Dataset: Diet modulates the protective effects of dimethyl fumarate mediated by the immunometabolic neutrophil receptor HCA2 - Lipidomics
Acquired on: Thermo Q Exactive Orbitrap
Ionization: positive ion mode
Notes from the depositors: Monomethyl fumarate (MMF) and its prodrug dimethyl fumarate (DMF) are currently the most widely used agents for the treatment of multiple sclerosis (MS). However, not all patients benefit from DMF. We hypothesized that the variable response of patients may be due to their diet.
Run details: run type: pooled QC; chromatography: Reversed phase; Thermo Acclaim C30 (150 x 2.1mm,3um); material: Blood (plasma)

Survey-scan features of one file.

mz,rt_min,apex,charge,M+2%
701.5128,15.27,1.6e5,-,-
519.4413,15.27,1.6e5,-,-
996.7436,15.32,8.2e5,1,21
529.4623,15.38,2.2e6,1,7
671.5234,15.38,1.7e6,1,12
666.5681,15.38,1.0e6,1,9
569.4548,15.38,6.6e5,1,-
473.3995,15.38,3.5e5,1,-
545.4572,15.38,3.5e5,-,-
870.5587,15.38,2.7e5,1,-
938.5467,15.38,2.5e5,1,-
546.4627,15.38,2.3e5,-,-
555.5818,15.38,2.0e5,1,-
766.6571,15.41,6.5e6,1,14
784.6682,15.41,5.2e6,1,13
758.6075,15.41,3.2e6,1,10
604.6036,15.41,2.8e6,1,11
617.5878,15.41,1.0e6,1,11
780.5900,15.41,8.6e5,1,-
642.5814,15.41,6.1e5,1,-
802.5723,15.41,5.6e5,1,-
586.5929,15.41,4.7e5,1,-
1590.3115,15.41,4.4e5,1,48
874.6335,15.41,3.8e5,1,-
1010.6123,15.41,2.8e5,1,-
602.5884,15.41,2.0e5,1,-
864.6071,15.41,1.6e5,1,-
970.7279,15.45,1.4e6,1,23
992.7095,15.45,2.9e5,1,-
622.6139,15.45,1.6e5,1,-
866.6644,15.49,2.7e6,1,-
654.6407,15.49,4.8e5,1,-
888.6468,15.49,4.2e5,1,-
695.5596,15.49,3.0e5,1,-
669.6218,15.49,1.8e5,1,-
836.6707,15.52,4.2e6,1,-
906.2610,15.52,2.3e6,1,76
903.6560,15.52,1.8e6,1,29
868.6797,15.52,1.8e6,1,16
1039.6314,15.52,5.9e5,1,28
972.6476,15.52,4.2e5,1,25
890.6621,15.52,2.5e5,-,-
872.6523,15.52,2.4e5,1,-
1175.6071,15.52,2.3e5,1,-
1108.6228,15.52,2.3e5,1,-
850.6689,15.56,1.4e6,1,-
647.5204,15.58,8.0e5,1,11
827.6723,15.58,5.6e5,1,-
642.5662,15.58,3.2e5,1,-
750.4093,15.58,2.9e5,1,53
864.6861,15.58,2.9e5,1,-
900.6865,15.58,2.5e5,1,-
685.4371,15.58,2.4e5,1,-
935.7331,15.63,6.1e5,1,-
711.5553,15.63,1.6e5,1,-
1498.9397,15.66,4.7e5,1,44
1520.9219,15.66,2.9e5,1,45
1515.9672,15.66,2.1e5,1,-
618.5808,15.66,1.9e5,1,-
688.6235,15.71,1.8e6,1,12
666.6415,15.71,1.3e6,1,11
808.6238,15.71,7.1e5,1,-
593.5998,15.71,6.7e5,1,8
615.5817,15.71,3.8e5,1,-
917.6734,15.71,2.5e5,1,-
830.6051,15.71,1.6e5,1,-
842.6653,15.76,3.3e6,1,15
827.7034,15.76,3.1e6,1,15
789.6865,15.76,1.4e6,1,13
849.6854,15.76,6.9e5,-,-
972.7450,15.76,5.7e5,1,21
784.6246,15.76,5.2e5,1,-
864.6472,15.76,4.5e5,1,-
811.6677,15.76,3.4e5,1,-
946.7295,15.76,3.0e5,1,-
992.7646,15.76,2.4e5,1,-
752.6214,15.76,2.4e5,1,-
1014.7473,15.76,2.1e5,1,-
648.6305,15.76,1.7e5,1,-
832.6660,15.79,1.1e6,1,-
656.5974,15.79,7.3e5,1,11
616.6051,15.79,2.5e5,1,-
792.6724,15.79,2.3e5,1,-
810.6870,15.79,1.9e5,-,-
932.6358,15.79,1.7e5,1,-
705.5020,15.82,2.2e5,-,-
858.6397,15.85,1.8e5,1,-
662.6072,15.88,2.1e6,1,9
622.6143,15.88,2.4e5,1,-
619.6034,15.88,2.3e5,1,-
640.6252,15.90,1.5e6,1,11
820.6639,15.94,6.1e5,-,-
902.7008,15.94,5.3e5,1,-
746.6068,15.94,5.0e5,1,-
780.6720,15.94,1.9e5,-,-
840.6826,15.94,1.8e5,1,-
833.7105,15.96,1.3e6,1,14
684.6508,15.96,6.9e5,1,14
846.7060,15.96,6.1e5,1,14
804.6488,15.96,4.0e5,1,-
855.6935,15.96,3.8e5,-,-
874.6686,15.96,3.6e5,1,-
889.6902,15.96,3.3e5,-,-
801.6243,15.96,3.0e5,1,-
782.6074,15.96,2.7e5,1,-
733.5953,15.96,2.7e5,1,-
808.6625,15.96,2.6e5,-,-
798.6833,15.96,1.9e5,-,-
677.5482,15.96,1.9e5,1,-
796.6231,15.96,1.8e5,-,-
1095.6177,16.00,8.3e5,1,19
1163.6053,16.00,4.1e5,1,-
630.5801,16.00,3.7e5,1,-
905.6701,16.00,3.6e5,1,-
1177.6210,16.00,2.0e5,1,-
996.7418,16.00,1.9e5,1,-
797.6279,16.00,1.7e5,-,-
1299.5802,16.00,1.7e5,1,-
891.6546,16.03,3.8e6,1,14
959.6423,16.03,1.4e6,1,17
1027.6298,16.03,1.1e6,1,18
881.6255,16.03,4.7e5,1,42
1041.6455,16.03,3.3e5,1,-
948.7428,16.03,3.3e5,1,-
801.7644,16.03,3.3e5,1,-
949.6128,16.03,3.0e5,1,44
1017.6001,16.03,2.9e5,1,42
839.6385,16.03,2.9e5,1,18
1109.6339,16.03,2.6e5,1,24
964.7383,16.03,2.5e5,1,-
1231.5930,16.03,2.4e5,1,35
976.6306,16.03,2.2e5,1,-
974.6612,16.03,2.0e5,1,-
1085.5877,16.03,2.0e5,1,58
764.5935,16.03,1.8e5,1,-
830.6634,16.05,4.3e5,1,-
908.6446,16.05,3.9e5,1,13
904.7146,16.05,2.5e5,1,-
517.4615,16.05,2.2e5,-,-
801.7481,16.05,1.9e5,-,-
846.6768,16.05,1.8e5,-,-
1044.6187,16.05,1.7e5,1,-
1153.5755,16.05,1.6e5,1,52
827.6713,16.07,2.2e5,-,-
829.2671,16.10,3.1e5,1,72
877.6865,16.15,4.4e5,-,-
832.6199,16.18,4.1e5,1,-
669.6174,16.18,2.9e5,1,-
854.6015,16.18,2.6e5,-,-
915.7049,16.21,6.2e5,1,-
888.6486,16.21,2.9e5,-,-
856.6180,16.21,1.7e5,-,-
780.6700,16.23,3.8e6,1,15
798.6810,16.23,3.3e6,1,17
852.6857,16.23,2.1e6,1,-
618.6174,16.23,1.8e6,1,13
810.6367,16.23,1.4e6,1,-
671.5579,16.23,8.3e5,1,-
619.5257,16.23,7.8e5,1,-
737.5690,16.23,4.8e5,1,-
875.7126,16.23,2.6e5,-,-
600.6063,16.23,2.6e5,-,-
830.7051,16.27,1.2e6,1,-
1459.2068,16.27,1.2e6,1,51
1258.0736,16.27,1.1e6,1,34
668.6518,16.27,8.3e5,1,-
834.6354,16.27,8.2e5,1,31
876.6822,16.27,8.2e5,-,-
1310.1022,16.27,6.9e5,1,36
784.6199,16.27,6.5e5,1,-
880.6739,16.27,6.0e5,1,-
732.6136,16.27,4.4e5,1,-
631.5638,16.27,4.3e5,1,-
666.6012,16.27,3.1e5,1,-
780.5868,16.27,2.7e5,1,-
616.6020,16.27,2.7e5,-,-
802.5687,16.27,2.1e5,-,-
601.6090,16.27,2.0e5,-,-
643.6035,16.27,1.9e5,-,-
857.6194,16.27,1.8e5,-,-
806.6012,16.27,1.7e5,-,-
1316.0561,16.30,3.8e6,1,41
729.5230,16.30,2.7e6,1,11
684.6101,16.30,1.7e6,1,-
1284.0891,16.30,1.5e6,1,33
645.5425,16.30,1.0e6,1,-
758.6041,16.30,9.9e5,1,-
865.4976,16.30,9.8e5,1,-
829.6822,16.30,9.4e5,-,-
850.6678,16.30,8.5e5,1,-
797.5089,16.30,8.0e5,-,-
746.5112,16.30,5.1e5,1,-
325.0164,16.30,4.6e5,2,-
325.2673,16.30,3.7e5,-,-
743.5377,16.30,3.3e5,-,-
947.5014,16.30,2.8e5,-,-
923.4569,16.30,2.5e5,-,-
1015.4889,16.30,2.3e5,-,-
461.3579,16.30,2.0e5,-,-
699.6323,16.30,1.9e5,-,-
